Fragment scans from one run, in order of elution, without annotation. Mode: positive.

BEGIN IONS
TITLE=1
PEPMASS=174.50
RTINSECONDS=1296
172.101 167
171.102 81
170.099 88
165.091 77
163.130 67
163.043 79
161.095 93
159.159 105
158.156 999
158.098 149
157.091 82
152.147 77
150.127 55
150.031 118
149.025 299
143.083 74
141.069 67
135.112 105
135.049 61
133.066 89
132.071 51
131.086 56
128.062 76
121.031 79
118.090 67
112.898 84
103.056 57
102.093 144
95.086 51
93.068 63
91.056 81
79.054 60
77.039 53
65.039 59
57.072 87
55.055 77
END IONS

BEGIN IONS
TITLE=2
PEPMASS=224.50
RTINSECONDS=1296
220.187 351
219.174 326
217.107 132
215.155 107
209.153 129
207.161 147
206.161 129
205.158 999
204.148 146
203.143 135
203.061 109
188.074 101
177.126 160
177.055 175
161.093 110
159.068 192
158.029 103
157.102 125
153.099 104
151.110 123
149.023 843
147.122 103
145.099 102
141.000 125
133.097 157
129.068 194
123.076 114
121.026 156
119.083 115
114.893 121
112.896 129
107.085 109
105.070 138
95.087 121
81.071 104
69.070 104
END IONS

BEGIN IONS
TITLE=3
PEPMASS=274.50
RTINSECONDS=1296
270.282 61
256.302 88
205.085 64
150.026 111
149.023 999
END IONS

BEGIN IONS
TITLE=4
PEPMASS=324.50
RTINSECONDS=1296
322.274 156
321.316 76
314.274 244
313.366 129
313.271 825
312.359 698
312.257 90
311.253 138
309.274 94
306.249 259
305.246 999
304.300 179
287.235 115
281.208 76
279.227 105
269.227 130
257.246 85
249.183 147
239.235 226
221.153 166
207.137 76
171.115 86
151.096 127
147.079 160
135.116 127
133.099 159
123.116 93
121.100 140
119.086 105
114.891 87
112.896 133
107.085 87
95.086 119
81.069 135
67.054 92
57.070 139
END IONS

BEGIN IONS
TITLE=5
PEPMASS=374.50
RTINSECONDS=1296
371.256 206
371.105 125
370.338 183
369.239 109
368.394 205
367.195 141
366.191 254
365.186 863
363.305 277
362.273 166
360.364 117
355.079 173
354.271 192
353.270 398
349.332 137
348.328 200
339.349 201
338.344 663
335.296 150
333.301 140
305.257 120
271.249 126
250.091 148
195.126 277
167.035 110
151.098 115
149.025 657
135.118 113
133.099 234
132.103 999
129.057 129
112.897 210
106.085 107
95.085 117
86.097 452
81.069 110
END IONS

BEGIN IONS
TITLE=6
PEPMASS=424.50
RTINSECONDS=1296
422.354 82
421.353 278
419.339 137
418.340 349
417.337 999
416.310 418
415.296 231
407.338 124
405.341 69
403.328 80
403.237 110
399.326 121
397.310 95
394.334 135
389.335 66
385.314 113
382.322 162
381.314 474
381.161 73
361.225 71
329.165 117
319.286 72
268.183 96
259.156 91
239.151 226
185.123 71
185.079 250
157.013 86
149.023 125
145.101 73
139.003 70
133.085 182
132.102 105
129.017 132
114.893 74
112.895 104
END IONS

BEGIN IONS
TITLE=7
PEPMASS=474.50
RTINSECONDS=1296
471.238 419
470.321 349
470.243 304
469.312 718
468.367 196
467.377 344
466.377 276
465.374 973
463.342 240
461.311 228
460.308 198
459.303 800
459.182 197
456.291 227
455.292 215
454.374 287
454.272 192
451.362 215
445.115 409
443.350 190
437.361 192
430.321 261
429.320 999
429.092 340
419.350 247
417.342 264
411.314 570
403.354 203
342.020 222
341.022 328
336.690 240
283.173 493
267.269 225
184.074 219
133.086 217
112.897 212
END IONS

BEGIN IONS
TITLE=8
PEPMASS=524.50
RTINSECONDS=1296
522.595 602
522.364 314
521.339 189
521.160 169
520.326 267
519.148 616
517.326 169
513.345 184
512.415 216
512.323 177
510.383 458
509.397 374
508.583 501
508.366 320
507.346 428
506.356 292
505.331 424
504.329 374
504.111 166
503.331 946
503.104 269
476.415 367
475.414 960
420.355 256
419.350 932
415.036 180
327.200 199
282.052 390
281.051 999
184.072 699
167.069 308
149.058 587
147.064 227
END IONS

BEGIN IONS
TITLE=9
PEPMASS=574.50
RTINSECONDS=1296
571.450 44
570.447 91
569.434 117
563.332 33
562.326 109
555.414 32
554.407 122
553.407 479
552.402 999
551.629 70
551.379 38
550.628 144
535.393 34
534.390 121
532.289 31
531.288 111
515.309 99
185.076 35
184.074 281
104.106 112
END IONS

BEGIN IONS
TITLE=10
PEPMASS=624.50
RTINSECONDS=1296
621.417 243
620.412 171
619.428 293
619.279 159
617.457 148
615.470 185
614.489 433
613.355 147
613.182 207
612.371 171
612.185 417
611.464 149
611.364 571
611.189 666
610.185 999
609.453 454
608.458 187
607.455 487
607.228 167
606.453 846
605.428 155
603.535 206
603.426 192
601.445 222
600.502 247
574.375 165
555.310 168
499.242 184
357.067 232
356.073 205
355.072 723
281.052 184
221.083 222
184.072 250
END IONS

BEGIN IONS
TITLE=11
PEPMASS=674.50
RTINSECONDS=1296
667.458 93
666.441 84
665.430 184
664.449 275
663.452 284
661.422 107
659.417 131
658.442 200
657.436 408
651.462 111
640.424 95
607.392 125
602.375 220
601.370 500
590.360 102
583.363 98
546.315 319
545.311 999
528.303 215
527.301 641
490.253 149
489.248 520
472.244 88
471.238 358
434.191 100
433.184 350
416.177 113
415.177 288
382.167 93
381.161 320
365.185 164
324.191 101
323.188 555
267.123 329
259.171 149
184.075 142
END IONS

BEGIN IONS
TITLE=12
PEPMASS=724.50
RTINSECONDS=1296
722.527 57
721.523 44
720.573 33
719.572 94
718.568 74
717.582 72
716.561 34
715.563 31
709.398 32
708.499 60
707.507 74
707.379 66
706.558 114
705.578 171
704.579 220
703.577 419
702.537 73
701.555 35
701.405 64
683.458 42
682.453 77
590.359 59
381.160 70
185.075 135
184.073 999
END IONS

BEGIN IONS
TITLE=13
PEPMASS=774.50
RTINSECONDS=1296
772.570 118
771.552 66
770.560 172
769.561 242
768.559 327
767.544 378
766.551 70
764.546 48
763.593 45
762.588 184
761.585 528
760.581 999
759.577 123
758.568 220
757.556 200
756.550 382
755.535 64
754.534 77
753.572 58
752.573 60
751.574 119
741.472 32
740.467 58
739.465 127
735.439 46
723.472 54
710.482 34
709.460 50
708.469 70
185.075 106
184.072 530
162.954 50
END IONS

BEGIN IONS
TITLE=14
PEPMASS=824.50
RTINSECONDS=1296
822.542 186
821.534 210
820.529 387
819.518 76
818.514 120
817.573 33
816.557 33
813.620 53
812.610 133
811.605 182
810.599 305
809.582 98
808.578 286
807.573 670
806.569 999
805.556 90
804.554 135
803.536 32
802.534 58
801.555 52
800.549 80
789.482 37
787.459 38
786.463 90
785.457 135
769.477 37
765.480 49
763.466 31
762.460 38
761.451 65
185.078 38
184.074 267
162.957 37
END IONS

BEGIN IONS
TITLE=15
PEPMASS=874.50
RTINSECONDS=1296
872.550 810
871.529 266
870.547 427
868.524 437
867.508 179
866.517 253
864.534 171
862.529 213
861.525 349
860.531 495
859.551 439
858.585 457
857.587 212
856.570 276
856.488 167
855.560 209
854.578 160
852.582 342
851.564 421
850.565 999
820.537 127
807.568 188
806.580 297
798.540 294
797.525 129
791.504 186
627.539 216
626.516 143
625.520 148
603.535 196
600.505 388
599.505 925
591.377 126
590.355 199
575.499 129
184.074 127
END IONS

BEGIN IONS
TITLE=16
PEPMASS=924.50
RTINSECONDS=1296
922.529 202
922.006 202
921.483 322
920.471 591
919.460 867
918.458 635
916.569 208
914.587 201
911.458 320
910.542 617
909.551 608
908.524 364
908.279 208
907.521 541
907.281 185
906.581 296
905.506 533
904.481 792
903.498 525
902.596 281
902.490 751
901.509 333
885.554 249
848.560 301
846.539 214
845.519 437
844.512 906
799.547 321
798.540 519
767.545 212
628.538 416
627.530 999
626.524 372
625.517 841
591.360 276
590.354 488
END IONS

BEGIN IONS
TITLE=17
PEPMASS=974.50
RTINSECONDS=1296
972.825 254
972.360 199
971.636 291
970.652 218
970.400 200
969.376 191
968.419 218
964.485 355
963.463 919
962.467 382
962.144 191
961.798 218
961.470 999
960.620 218
960.153 244
959.464 199
959.169 173
957.596 235
956.404 197
956.147 216
954.703 179
952.453 215
935.462 206
849.546 179
846.539 196
845.536 340
844.524 953
844.247 264
822.542 335
820.522 377
794.513 214
782.568 179
765.401 289
741.534 207
739.480 191
590.362 362
END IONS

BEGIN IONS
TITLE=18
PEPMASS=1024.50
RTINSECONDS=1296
1022.757 679
1022.361 613
1021.430 570
1020.415 715
1019.816 444
1019.416 613
1017.393 545
1016.684 655
1014.730 462
1013.405 589
1011.588 692
1011.381 380
1010.366 674
1009.581 376
1008.480 542
1006.616 439
1006.501 441
1005.447 545
1004.866 417
1003.690 649
1002.681 710
1001.447 540
965.472 449
935.449 363
845.535 424
844.523 730
825.558 379
824.580 568
820.524 494
798.535 712
695.407 559
591.361 610
590.357 999
END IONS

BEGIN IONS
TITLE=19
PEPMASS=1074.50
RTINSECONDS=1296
1072.849 340
1072.768 340
1071.869 339
1071.368 614
1070.811 572
1070.669 464
1069.635 339
1069.403 341
1068.663 761
1068.479 529
1067.669 764
1067.348 613
1066.376 379
1066.159 337
1064.311 420
1062.409 336
1060.677 378
1060.364 336
1058.718 399
1055.779 419
1054.676 379
1054.365 565
1052.686 715
935.460 436
920.290 352
845.525 511
844.528 999
800.572 439
799.548 770
798.537 367
797.543 494
783.554 454
767.558 486
743.547 372
696.396 340
590.366 726
END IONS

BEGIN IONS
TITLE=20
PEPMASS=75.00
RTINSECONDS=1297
70.064 33
69.042 79
65.038 53
61.027 101
60.048 102
59.049 999
53.038 54
53.001 144
END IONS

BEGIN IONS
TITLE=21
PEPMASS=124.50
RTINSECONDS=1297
122.097 189
121.087 119
121.030 223
120.083 108
119.091 198
118.087 999
115.053 101
114.089 249
109.014 89
108.080 196
106.066 129
103.056 104
100.080 85
94.041 69
93.057 213
93.037 78
91.055 213
89.060 110
80.050 84
79.057 124
78.035 103
77.041 122
73.065 167
72.081 210
70.067 90
67.054 110
65.040 438
62.929 86
61.029 70
60.046 97
59.072 302
59.050 924
58.065 626
55.054 110
53.041 65
51.025 77
END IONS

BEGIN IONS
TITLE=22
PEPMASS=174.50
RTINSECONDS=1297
171.145 63
171.107 52
170.095 63
165.081 60
163.039 82
160.090 65
159.156 105
158.152 999
158.098 78
156.085 63
156.040 60
152.142 51
152.064 51
151.112 67
150.026 51
149.022 418
148.112 58
143.076 53
135.102 126
135.043 106
130.067 96
129.068 55
121.029 72
120.079 64
119.081 52
117.059 63
112.895 93
105.068 55
102.090 158
97.063 54
91.053 51
82.067 48
81.068 74
77.037 67
65.038 64
57.068 86
END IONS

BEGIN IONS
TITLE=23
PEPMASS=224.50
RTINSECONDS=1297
220.182 373
219.176 319
219.058 129
218.116 99
217.109 271
213.163 131
212.146 149
207.164 147
206.161 206
205.158 652
203.141 124
203.061 150
177.055 140
175.149 143
171.119 99
165.068 105
162.075 103
159.065 206
158.026 88
155.072 87
150.027 132
149.023 999
145.099 112
141.000 163
133.094 114
131.092 87
129.073 159
127.074 95
121.030 125
119.086 102
112.894 93
107.080 109
95.085 97
93.069 87
73.065 105
59.048 88
END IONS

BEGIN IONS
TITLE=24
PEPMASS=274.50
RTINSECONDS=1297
270.278 68
256.300 82
205.087 48
201.048 32
150.027 145
149.024 999
121.029 43
57.070 37
END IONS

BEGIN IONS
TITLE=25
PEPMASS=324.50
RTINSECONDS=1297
322.279 124
314.275 185
313.366 145
313.272 632
312.365 999
312.262 109
311.257 216
307.248 139
306.252 241
305.249 994
304.299 153
287.237 205
279.236 116
269.228 132
263.200 99
249.188 105
245.230 104
240.251 97
239.239 172
221.155 128
207.137 114
163.150 98
151.100 180
147.082 151
135.118 123
133.101 171
131.086 127
121.102 122
119.085 136
112.896 148
109.101 135
107.084 142
95.086 126
93.070 111
81.071 121
57.070 128
END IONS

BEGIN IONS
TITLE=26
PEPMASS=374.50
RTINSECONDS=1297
371.279 226
368.387 225
368.316 180
367.329 168
367.185 123
366.193 271
365.186 999
363.304 172
362.269 224
361.311 153
355.287 187
355.224 128
355.069 149
353.267 465
348.326 305
339.345 149
338.344 560
307.232 231
299.160 127
289.252 203
250.088 125
245.227 135
232.077 137
195.124 368
167.035 124
151.098 158
149.024 706
147.071 136
133.097 197
132.103 911
131.083 136
129.055 146
120.065 125
112.895 180
89.060 140
86.097 370
END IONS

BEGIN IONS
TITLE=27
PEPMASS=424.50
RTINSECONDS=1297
422.357 102
421.352 389
419.341 75
419.268 68
418.340 379
417.337 999
416.315 289
415.307 285
411.314 115
407.334 72
405.172 60
403.243 63
401.338 69
400.333 88
397.314 67
382.317 115
381.316 474
329.165 75
319.290 72
268.185 61
267.270 68
259.154 94
241.155 66
239.150 179
185.118 106
185.080 217
182.082 67
166.087 64
157.011 70
149.024 81
145.102 69
139.003 72
133.087 118
129.019 115
112.895 101
85.027 67
END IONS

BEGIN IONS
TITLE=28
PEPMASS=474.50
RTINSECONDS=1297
471.251 275
470.314 222
470.249 239
469.316 877
468.388 182
467.312 188
466.388 274
465.378 674
465.299 309
464.371 171
463.342 161
461.319 190
460.303 263
459.308 814
454.389 238
453.276 159
451.349 155
449.362 171
447.121 158
446.129 155
445.125 480
430.323 267
429.324 999
429.091 400
425.342 189
419.353 169
417.339 194
411.310 456
369.122 155
342.020 174
341.019 484
283.174 290
267.269 176
149.058 158
147.064 159
133.085 169
END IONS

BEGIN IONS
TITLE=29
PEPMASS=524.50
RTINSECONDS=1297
522.594 576
522.338 267
521.351 227
520.339 304
519.326 159
519.146 278
513.322 214
510.380 428
509.398 259
509.322 160
508.580 231
508.377 245
507.369 182
506.363 297
505.326 424
504.342 398
503.334 716
503.110 315
476.418 422
475.415 999
420.356 297
419.353 840
283.052 174
282.051 190
281.053 930
184.075 736
167.069 369
149.060 655
147.066 164
104.106 167
END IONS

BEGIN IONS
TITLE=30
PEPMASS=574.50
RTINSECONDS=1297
571.440 44
570.446 94
569.434 115
563.331 31
562.323 100
554.406 116
553.403 444
552.399 999
551.628 62
551.368 43
550.627 131
535.398 40
534.391 124
532.285 44
531.281 109
515.309 88
184.072 287
104.106 125
END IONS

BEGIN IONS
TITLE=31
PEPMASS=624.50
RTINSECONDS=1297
621.403 272
620.385 129
619.469 215
618.406 173
617.443 133
616.379 155
615.503 145
615.149 162
614.482 306
613.343 192
613.187 207
612.371 283
612.182 459
611.365 287
611.186 529
610.462 165
610.184 999
609.445 338
608.446 186
607.455 619
607.236 147
606.449 624
605.442 125
603.535 173
603.414 142
601.506 127
600.500 200
555.313 134
552.411 159
499.239 184
357.069 143
356.071 282
355.070 671
221.083 242
184.072 254
END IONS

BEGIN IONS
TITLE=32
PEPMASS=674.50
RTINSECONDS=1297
665.450 87
664.452 262
663.452 341
661.411 94
659.420 135
658.436 249
657.430 332
655.423 100
651.455 103
640.419 78
639.431 143
602.375 213
601.373 465
590.360 83
583.360 83
546.313 410
545.310 999
528.302 225
527.299 521
490.246 168
489.249 518
472.239 118
471.240 336
434.190 126
433.185 365
429.088 110
415.175 323
383.159 129
382.164 154
381.161 529
365.183 232
324.189 98
323.186 513
267.122 297
259.167 122
184.073 154
END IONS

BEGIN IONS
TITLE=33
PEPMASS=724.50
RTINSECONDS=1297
722.527 61
721.551 45
720.569 67
719.565 57
718.563 74
717.577 93
716.552 35
716.467 31
715.554 33
708.478 60
707.525 39
707.383 87
706.565 115
705.585 185
704.580 249
703.575 440
702.535 45
702.437 30
701.561 43
684.459 30
683.451 45
682.455 84
590.354 37
381.157 83
185.075 154
184.073 999
END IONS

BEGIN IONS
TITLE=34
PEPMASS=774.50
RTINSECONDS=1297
772.557 144
771.544 77
770.566 198
769.564 253
768.560 350
767.548 384
766.529 40
764.543 69
763.589 57
762.593 183
761.588 575
760.584 999
759.573 121
758.571 230
757.553 227
756.551 416
755.532 53
754.544 87
753.592 44
752.564 93
751.572 140
741.466 37
740.469 73
739.465 145
735.434 54
723.479 48
710.483 35
709.478 49
708.469 74
692.500 30
185.076 82
184.072 523
162.955 54
END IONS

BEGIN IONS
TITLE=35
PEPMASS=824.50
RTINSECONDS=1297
822.531 235
821.525 201
820.521 387
819.513 86
818.507 116
814.567 36
813.609 41
812.615 123
811.603 196
810.595 325
809.576 119
808.571 290
807.567 611
806.564 999
805.555 90
804.550 153
803.532 32
802.525 60
801.540 52
800.546 80
789.479 44
787.449 45
786.455 90
785.451 145
769.473 40
765.482 37
763.452 36
762.456 38
761.450 69
185.075 45
184.072 266
162.955 44
END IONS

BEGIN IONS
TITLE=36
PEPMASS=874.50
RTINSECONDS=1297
872.540 718
871.534 340
870.532 625
869.533 229
868.523 465
867.555 110
866.549 168
863.563 121
862.538 233
861.521 239
860.532 365
859.542 366
858.587 228
857.554 194
856.537 541
855.573 118
854.575 164
853.604 109
852.562 404
851.567 565
850.566 999
820.526 150
813.477 99
808.573 100
806.557 173
799.536 153
798.546 214
791.493 161
782.559 128
627.530 209
625.514 147
600.496 271
599.503 614
590.363 186
575.501 101
184.073 123
END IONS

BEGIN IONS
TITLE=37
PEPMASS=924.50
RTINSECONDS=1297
922.470 454
922.012 293
921.471 517
920.466 685
919.460 551
918.487 329
917.575 276
916.593 329
916.415 221
914.538 229
912.507 275
911.567 371
910.540 504
909.537 725
908.540 327
907.537 795
904.488 757
903.512 653
902.701 263
902.506 907
901.530 299
885.547 428
846.538 392
845.514 545
844.525 999
828.544 270
799.541 231
798.540 340
786.441 230
767.539 227
628.535 405
627.537 937
626.516 552
625.522 874
591.367 292
590.353 564
END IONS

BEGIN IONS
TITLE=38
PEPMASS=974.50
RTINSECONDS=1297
972.639 177
971.801 151
970.425 203
965.472 403
964.470 438
963.689 151
963.461 999
962.657 172
962.459 522
961.676 217
961.461 572
960.714 225
960.435 320
959.431 244
959.357 209
957.532 218
957.383 176
956.432 185
953.593 233
952.420 159
951.551 183
951.455 233
846.521 276
845.521 347
844.525 561
824.545 210
820.542 365
798.526 183
769.523 157
767.545 264
692.377 278
592.384 151
591.360 151
590.357 422
541.217 196
END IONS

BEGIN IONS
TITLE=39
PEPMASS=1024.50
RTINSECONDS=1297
1022.479 627
1021.612 971
1021.372 386
1019.596 510
1019.416 389
1017.432 529
1014.516 387
1014.358 384
1011.373 579
1008.731 408
1008.469 869
1005.457 792
1004.515 478
1004.326 506
1003.474 503
1002.658 455
1001.670 668
1001.476 716
964.472 468
848.549 376
845.519 705
844.534 928
829.586 394
824.573 478
820.542 370
798.551 752
769.567 714
767.563 734
696.410 459
695.386 719
590.351 999
541.240 386
531.265 490
END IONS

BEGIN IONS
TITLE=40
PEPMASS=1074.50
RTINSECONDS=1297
1072.805 388
1072.444 317
1069.787 318
1069.313 362
1068.784 318
1067.760 342
1067.596 569
1067.347 999
1066.791 342
1066.283 633
1065.658 407
1062.676 499
1059.598 360
1059.416 475
1055.325 451
1055.181 405
1054.337 452
1052.703 496
1052.358 943
1051.586 428
1051.393 408
964.472 325
962.420 386
920.488 358
845.521 546
844.517 771
820.548 599
818.509 378
800.539 572
799.524 432
798.528 511
782.557 331
768.545 462
767.531 348
751.576 382
590.351 779
END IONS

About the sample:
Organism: Homo sapiens
Acquired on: TripleTOF 5600+
Study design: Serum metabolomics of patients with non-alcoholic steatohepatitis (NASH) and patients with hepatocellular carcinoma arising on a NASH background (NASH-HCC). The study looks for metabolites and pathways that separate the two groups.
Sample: clinical group: NASH without carcinoma; method: SWATH positive mode; material: serum
Dataset: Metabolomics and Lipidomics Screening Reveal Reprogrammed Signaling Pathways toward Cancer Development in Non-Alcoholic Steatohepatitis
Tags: NASH, HCC, Cancer, Metabolomics
